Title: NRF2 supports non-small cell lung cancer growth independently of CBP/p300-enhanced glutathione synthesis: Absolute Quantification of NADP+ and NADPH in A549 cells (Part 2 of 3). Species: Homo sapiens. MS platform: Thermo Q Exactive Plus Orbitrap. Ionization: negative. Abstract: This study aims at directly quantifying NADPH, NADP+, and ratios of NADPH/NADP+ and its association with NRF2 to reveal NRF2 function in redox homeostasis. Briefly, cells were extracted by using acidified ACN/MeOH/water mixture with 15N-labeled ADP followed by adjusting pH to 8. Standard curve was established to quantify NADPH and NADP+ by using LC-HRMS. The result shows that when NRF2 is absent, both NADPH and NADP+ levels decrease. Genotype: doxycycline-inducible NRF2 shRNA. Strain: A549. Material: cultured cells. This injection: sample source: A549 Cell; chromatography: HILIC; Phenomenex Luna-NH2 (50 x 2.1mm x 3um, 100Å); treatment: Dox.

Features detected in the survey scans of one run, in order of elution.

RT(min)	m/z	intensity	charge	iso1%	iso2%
0.23	132.982	6.4e5	-	-	-
0.23	156.052	1.3e5	-	-	-
0.26	132.982	6.8e5	-	-	-
0.27	135.971	1.2e6	-	-	-
0.29	126.906	1.0e5	-	-	-
0.31	172.081	5.5e5	-	-	-
0.33	73.030	5.7e5	-	-	-
0.33	172.082	5.6e5	-	-	-
0.34	76.970	3.8e5	-	-	-
0.35	157.124	1.5e6	-	-	-
0.35	135.971	1.2e6	-	-	-
0.35	73.030	5.4e5	-	-	-
0.36	132.982	7.7e5	-	-	-
0.36	816.577	1.4e5	1	45	-
0.36	790.561	1.4e5	-	-	-
0.36	788.546	1.3e5	-	-	-
0.36	247.041	1.1e5	-	-	-
0.37	76.970	3.4e5	-	-	-
0.37	818.591	1.1e5	-	-	-
0.37	762.530	7.9e4	-	-	-
0.37	281.108	8.6e4	-	-	-
0.38	312.099	9.6e4	-	-	-
0.38	158.046	8.2e4	-	-	-
0.38	695.313	6.6e5	1	37	10
0.38	378.985	1.5e5	-	-	-
0.38	263.098	1.2e5	-	-	-
0.38	791.564	8.7e4	-	-	-
0.38	583.382	7.9e4	-	-	-
0.38	376.998	7.5e4	-	-	-
0.38	789.548	6.8e4	-	-	-
0.39	188.118	7.1e4	-	-	-
0.39	214.145	1.8e5	-	-	-
0.40	216.995	4.8e5	-	-	-
0.40	115.077	8.2e4	-	-	-
0.40	135.971	1.1e6	-	-	-
0.40	132.982	1.0e6	-	-	-
0.40	125.098	5.8e5	-	-	-
0.40	554.347	5.2e5	1	30	-
0.40	311.100	5.1e5	-	-	-
0.40	371.121	4.9e5	1	23	15
0.40	580.363	3.0e5	-	-	-
0.40	219.176	2.7e5	-	-	-
0.40	582.379	2.5e5	-	-	-
0.40	442.980	1.5e5	-	-	-
0.40	457.999	1.2e5	-	-	-
0.40	465.009	1.0e5	-	-	-
0.40	552.332	9.4e4	-	-	-
0.40	142.124	9.1e4	-	-	-
0.40	270.975	8.0e4	-	-	-
0.40	524.984	7.7e4	-	-	-
0.41	284.991	1.2e6	-	-	-
0.41	96.977	4.8e5	-	-	-
0.41	313.079	4.0e5	-	-	-
0.41	421.002	4.0e5	-	-	-
0.41	538.999	3.6e5	-	-	-
0.41	205.160	3.5e5	-	-	-
0.41	302.999	2.3e5	-	-	-
0.41	621.002	2.1e5	-	-	-
0.41	338.999	1.8e5	-	-	-
0.41	300.081	1.8e5	-	-	-
0.41	373.046	1.4e5	-	-	-
0.41	498.970	1.1e5	-	-	-
0.41	200.130	1.0e5	-	-	-
0.41	309.171	7.6e4	-	-	-
0.41	78.966	7.5e4	-	-	-
0.41	87.009	7.3e4	-	-	-
0.41	510.989	7.0e4	-	-	-
0.41	285.065	3.0e5	-	-	-
0.41	233.106	2.2e5	-	-	-
0.41	421.156	1.9e5	-	-	-
0.41	301.011	1.6e5	-	-	-
0.41	137.025	1.5e5	-	-	-
0.41	235.084	1.3e5	-	-	-
0.41	437.241	1.0e5	-	-	-
0.41	181.992	9.7e4	-	-	-
0.41	355.168	8.6e4	-	-	-
0.41	196.134	7.0e4	-	-	-
0.42	218.964	2.4e5	-	-	-
0.42	227.022	1.5e5	-	-	-
0.42	138.988	1.3e5	-	-	-
0.42	261.186	1.3e5	-	-	-
0.42	204.971	1.1e5	-	-	-
0.42	298.047	1.1e5	-	-	-
0.42	367.997	9.7e4	-	-	-
0.42	486.974	5.1e5	-	-	-
0.42	297.047	5.0e5	-	-	-
0.42	283.029	4.1e5	-	-	-
0.42	149.010	3.5e5	-	-	-
0.42	221.155	3.5e5	-	-	-
0.42	247.171	2.6e5	-	-	-
0.42	343.171	2.3e5	-	-	-
0.42	277.181	1.8e5	-	-	-
0.42	263.166	1.3e5	-	-	-
0.42	406.986	1.0e5	-	-	-
0.43	445.200	1.9e6	1	25	-
0.43	512.227	1.6e6	1	24	-
0.43	300.010	1.0e6	-	-	-
0.43	241.039	9.2e5	-	-	-
0.43	448.997	8.6e5	1	13	-
0.43	434.266	8.0e5	-	-	-
0.43	243.135	6.5e5	-	-	-
0.43	225.008	5.8e5	-	-	-
0.43	431.184	5.7e5	-	-	-
0.43	420.251	4.5e5	-	-	-
0.43	531.000	4.4e5	-	-	-
0.43	732.984	4.1e5	-	-	-
0.43	332.244	3.3e5	-	-	-
0.43	613.004	2.8e5	-	-	-
0.43	216.124	2.0e5	-	-	-
0.43	91.030	2.0e5	-	-	-
0.43	545.382	1.9e5	-	-	-
0.43	447.036	1.8e5	-	-	-
0.43	285.994	1.1e5	-	-	-
0.43	301.002	1.0e5	-	-	-
0.43	346.260	1.9e6	1	22	-
0.43	230.140	8.1e5	-	-	-
0.43	366.994	7.5e5	-	-	-
0.43	559.397	6.2e5	1	29	-
0.43	568.977	5.3e5	-	-	-
0.43	165.041	3.8e5	-	-	-
0.43	485.396	3.5e5	1	25	-
0.43	388.156	3.0e5	-	-	-
0.43	628.023	2.4e5	-	-	-
0.43	126.997	2.0e5	-	-	-
0.43	554.371	1.9e5	-	-	-
0.43	213.125	1.9e5	-	-	-
0.43	385.002	1.6e5	-	-	-
0.43	232.966	1.5e5	-	-	-
0.43	384.182	1.4e5	-	-	-
0.43	387.275	1.1e5	-	-	-
0.43	197.130	1.1e5	-	-	-
0.44	257.151	2.0e6	1	15	-
0.44	170.119	5.4e5	-	-	-
0.44	166.994	5.1e5	-	-	-
0.44	650.981	4.6e5	1	25	-
0.44	453.287	2.5e5	-	-	-
0.44	428.277	2.4e5	-	-	-
0.44	572.249	2.4e5	-	-	-
0.44	479.302	2.3e5	-	-	-
0.44	551.324	1.9e5	-	-	-
0.44	301.060	1.6e5	-	-	-
0.44	636.966	1.4e5	-	-	-
0.44	582.369	1.4e5	-	-	-
0.44	127.006	1.2e5	-	-	-
0.44	583.968	1.2e5	-	-	-
0.44	512.988	1.0e5	-	-	-
0.44	412.991	9.8e4	-	-	-
0.44	99.007	1.9e6	-	-	-
0.44	497.313	1.5e6	1	29	-
0.44	141.010	1.3e6	-	-	-
0.44	246.981	1.2e6	-	-	-
0.44	449.292	1.1e6	1	17	-
0.44	433.296	8.9e5	1	26	-
0.44	523.329	8.4e5	1	25	-
0.44	464.016	7.3e5	1	19	-
0.44	419.281	7.3e5	-	-	-
0.44	407.281	7.1e5	1	21	-
0.44	468.287	6.7e5	1	26	-
0.44	485.313	6.4e5	1	28	-
0.44	537.344	5.9e5	1	33	-
0.44	435.276	5.9e5	-	-	-
0.44	509.313	5.3e5	1	23	-
0.44	527.324	5.1e5	1	33	-
0.44	513.308	5.1e5	1	19	-
0.44	467.302	4.7e5	-	-	-
0.44	194.989	4.6e5	-	-	-
0.44	494.302	4.5e5	-	-	-
0.44	553.339	4.5e5	-	-	-
0.44	223.035	3.3e5	-	-	-
0.44	390.255	3.2e5	-	-	-
0.44	463.308	3.2e5	1	29	-
0.44	503.006	3.1e5	-	-	-
0.44	541.339	3.1e5	-	-	-
0.44	364.239	2.8e5	-	-	-
0.44	635.359	2.6e5	-	-	-
0.44	477.287	2.5e5	-	-	-
0.44	225.062	2.4e5	-	-	-
0.44	454.271	2.3e5	-	-	-
0.44	567.319	2.3e5	-	-	-
0.44	475.307	2.2e5	-	-	-
0.44	447.276	2.2e5	-	-	-
0.44	495.299	2.1e5	-	-	-
0.44	599.382	2.0e5	-	-	-
0.44	61.228	1.9e5	-	-	-
0.44	555.318	1.9e5	-	-	-
0.44	726.967	1.7e5	-	-	-
0.44	127.006	1.7e5	-	-	-
0.44	518.967	1.6e5	-	-	-
0.44	535.328	1.6e5	-	-	-
0.44	539.359	1.6e5	-	-	-
0.44	517.286	1.6e5	-	-	-
0.44	425.292	1.5e5	-	-	-
0.44	507.297	1.4e5	-	-	-
0.44	365.223	1.4e5	-	-	-
0.44	353.089	1.4e5	-	-	-
0.44	275.150	1.3e5	-	-	-
0.44	420.265	1.2e5	-	-	-
0.44	554.963	1.1e5	-	-	-
0.44	561.311	1.1e5	-	-	-
0.44	580.387	1.0e5	-	-	-
0.44	493.319	1.0e5	-	-	-
0.44	432.265	9.4e4	-	-	-
0.45	193.054	1.0e6	-	-	-
0.45	539.324	7.1e5	1	27	-
0.45	176.043	6.1e5	-	-	-
0.45	257.070	5.7e5	-	-	-
0.45	525.345	5.0e5	-	-	-
0.45	525.308	4.1e5	-	-	-
0.45	569.334	3.2e5	-	-	-
0.45	483.297	2.7e5	-	-	-
0.45	387.000	2.4e5	-	-	-
0.45	605.005	2.3e5	-	-	-
0.45	406.249	2.1e5	-	-	-
0.45	635.041	2.0e5	-	-	-
0.45	471.297	2.0e5	-	-	-
0.45	581.369	2.0e5	-	-	-
0.45	565.340	1.8e5	-	-	-
0.45	537.308	1.6e5	-	-	-
0.45	566.371	1.6e5	-	-	-
0.45	390.035	1.6e5	-	-	-
0.45	561.981	1.5e5	-	-	-
0.45	594.991	1.5e5	-	-	-
0.45	387.251	1.5e5	-	-	-
0.45	567.355	1.3e5	-	-	-
0.45	431.281	1.3e5	-	-	-
0.45	479.979	1.3e5	-	-	-
0.45	521.313	1.2e5	-	-	-
0.45	691.384	1.1e5	-	-	-
0.45	572.393	9.0e4	-	-	-
0.45	480.287	1.9e5	-	-	-
0.45	427.293	1.7e5	-	-	-
0.45	231.143	1.2e5	-	-	-
0.45	392.234	1.1e5	-	-	-
0.45	687.009	1.0e5	-	-	-
0.46	285.101	1.4e6	-	-	-
0.46	401.266	3.6e5	-	-	-
0.46	461.292	3.6e5	-	-	-
0.46	119.017	3.1e5	-	-	-
0.46	491.302	2.9e5	-	-	-
0.46	389.266	2.5e5	-	-	-
0.46	348.203	2.3e5	-	-	-
0.46	277.123	2.0e5	-	-	-
0.46	430.293	1.8e5	-	-	-
0.46	489.287	1.8e5	-	-	-
0.46	416.277	1.6e5	-	-	-
0.46	420.283	1.5e5	-	-	-
0.46	376.239	1.3e5	-	-	-
0.46	233.155	4.5e5	-	-	-
0.46	225.125	4.3e5	-	-	-
0.46	305.038	3.1e5	-	-	-
0.46	227.042	2.5e5	-	-	-
0.46	470.216	1.8e5	-	-	-
0.46	496.282	1.8e5	-	-	-
0.46	583.350	1.6e5	-	-	-
0.46	253.075	1.6e5	-	-	-
0.46	241.146	1.1e5	-	-	-
0.47	239.033	6.6e5	-	-	-
0.47	297.135	6.4e5	1	21	-
0.47	259.167	5.4e5	-	-	-
0.47	266.161	3.2e5	-	-	-
0.47	256.167	3.0e5	-	-	-
0.47	268.182	2.7e5	-	-	-
0.47	254.091	2.3e5	-	-	-
0.47	270.146	2.1e5	-	-	-
0.47	599.300	1.3e5	-	-	-
0.47	237.150	8.6e4	-	-	-
0.47	368.977	4.7e5	-	-	-
0.47	226.135	4.6e5	-	-	-
0.47	241.075	2.7e5	-	-	-
0.47	314.969	2.6e5	-	-	-
0.47	245.151	2.3e5	-	-	-
0.47	301.167	1.9e5	-	-	-
0.47	343.140	1.2e5	-	-	-
0.48	213.056	7.5e5	-	-	-
0.48	172.081	5.1e5	-	-	-
0.48	357.156	4.5e5	1	25	-
0.48	172.096	4.1e5	-	-	-
0.48	198.104	2.2e5	-	-	-
0.48	157.065	1.5e5	-	-	-
0.48	519.297	1.3e5	-	-	-
0.48	224.120	1.0e5	-	-	-
0.48	82.954	7.9e4	-	-	-
0.48	342.088	1.7e6	1	13	-
0.48	235.182	4.8e5	-	-	-
0.48	464.315	3.0e5	-	-	-
0.48	100.934	2.8e5	-	-	-
0.48	173.108	2.2e5	-	-	-
0.48	581.333	1.5e5	-	-	-
0.48	202.099	1.1e5	-	-	-
0.49	500.279	1.6e6	1	30	-
0.49	107.037	1.0e6	-	-	-
0.49	207.070	9.7e5	-	-	-
0.49	436.284	8.0e5	1	24	-
0.49	478.295	7.2e5	-	-	-
0.49	524.279	5.3e5	1	36	-
0.49	112.052	4.7e5	-	-	-
0.49	92.026	4.6e5	-	-	-
0.49	268.104	3.6e5	-	-	-
0.49	480.310	3.6e5	1	51	-
0.49	165.077	3.5e5	-	-	-
0.49	76.970	3.1e5	-	-	-
0.49	498.263	3.0e5	-	-	-
0.49	462.300	2.9e5	-	-	-
0.49	174.059	2.8e5	-	-	-
0.49	452.279	2.4e5	-	-	-
0.49	582.283	2.3e5	-	-	-
0.49	141.038	2.2e5	-	-	-
0.49	505.318	2.1e5	-	-	-
0.49	286.974	2.0e5	-	-	-
0.49	101.061	1.8e5	-	-	-
0.49	518.287	1.8e5	-	-	-
0.49	228.151	1.7e5	-	-	-
0.49	187.107	1.7e5	-	-	-
0.49	320.165	1.4e5	-	-	-
0.49	251.114	3.6e5	-	-	-
0.49	108.007	3.1e5	-	-	-
0.49	257.047	3.0e5	-	-	-
0.49	339.088	2.2e5	-	-	-
0.49	142.014	1.6e5	-	-	-
0.49	183.014	1.5e5	-	-	-
0.49	176.929	1.5e5	-	-	-
0.49	286.104	1.2e5	-	-	-
0.50	125.043	3.8e5	-	-	-
0.50	328.985	1.9e6	-	-	-
0.50	331.000	1.3e6	-	-	-
0.50	358.995	1.1e6	-	-	-
0.50	396.972	7.9e5	-	-	-
0.50	248.997	7.7e5	-	-	-
0.50	113.022	7.1e5	-	-	-
0.50	388.156	6.5e5	-	-	-
0.50	450.981	6.0e5	-	-	-
0.50	680.958	4.2e5	-	-	-
0.50	141.004	3.7e5	-	-	-
0.50	577.010	3.6e5	-	-	-
0.50	189.008	2.3e5	-	-	-
0.50	579.965	2.2e5	-	-	-
0.50	598.956	2.2e5	-	-	-
0.50	467.009	2.1e5	-	-	-
0.50	682.974	2.1e5	-	-	-
0.51	614.987	8.4e5	-	-	-
0.51	532.984	6.7e5	-	-	-
0.51	223.005	5.2e5	-	-	-
0.51	485.006	2.6e5	-	-	-
0.51	813.036	2.2e5	-	-	-
0.51	211.009	1.7e5	-	-	-
0.51	560.979	1.5e6	1	11	-
0.51	642.981	1.4e6	1	17	-
0.51	413.003	1.4e6	-	-	-
0.51	495.008	1.2e6	-	-	-
0.51	130.087	1.2e6	-	-	-
0.51	627.978	9.0e5	-	-	-
0.51	696.990	8.6e5	-	-	-
0.51	702.971	4.7e5	-	-	-
0.51	289.050	3.2e5	-	-	-
0.51	661.970	3.2e5	-	-	-
0.51	63.891	2.9e5	-	-	-
0.51	647.972	2.9e5	-	-	-
0.51	207.046	2.9e5	-	-	-
0.51	628.478	2.8e5	-	-	-
0.51	740.978	2.0e5	-	-	-
0.52	272.013	1.6e6	-	-	-
0.52	282.120	1.5e6	-	-	-
0.52	567.028	1.1e6	1	15	-
0.52	478.975	9.9e5	-	-	-
0.52	732.984	6.4e5	-	-	-
0.52	844.966	6.2e5	-	-	-
0.52	586.975	5.2e5	-	-	-
0.52	277.028	4.3e5	-	-	-
0.52	471.009	4.0e5	-	-	-
0.52	784.977	3.2e5	-	-	-
0.52	620.968	2.9e5	-	-	-
0.52	860.996	2.7e5	-	-	-
0.52	526.983	2.7e5	-	-	-
0.52	359.032	2.3e5	-	-	-
0.52	65.015	1.5e6	-	-	-
0.52	436.020	1.2e6	-	-	-
0.52	141.028	1.2e6	-	-	-
0.52	608.989	1.1e6	-	-	-
0.52	690.992	1.0e6	-	-	-
0.52	141.004	9.4e5	-	-	-
0.52	594.992	6.7e5	-	-	-
0.52	762.962	6.1e5	-	-	-
0.52	649.290	5.9e5	-	-	-
0.52	832.985	5.7e5	-	-	-
0.52	280.104	5.4e5	-	-	-
0.52	635.015	5.3e5	-	-	-
0.52	751.481	4.8e5	-	-	-
0.52	653.990	4.5e5	-	-	-
0.52	576.998	4.5e5	-	-	-
0.52	61.339	4.3e5	-	-	-
0.52	743.975	4.2e5	-	-	-
0.52	531.000	4.1e5	-	-	-
0.52	371.053	4.0e5	-	-	-
0.52	512.988	3.9e5	-	-	-
0.52	71.031	3.2e5	-	-	-
0.52	381.232	2.9e5	-	-	-
0.52	814.498	2.6e5	-	-	-
0.52	735.992	2.6e5	-	-	-
0.52	571.987	2.1e5	-	-	-
0.53	293.012	5.0e5	-	-	-
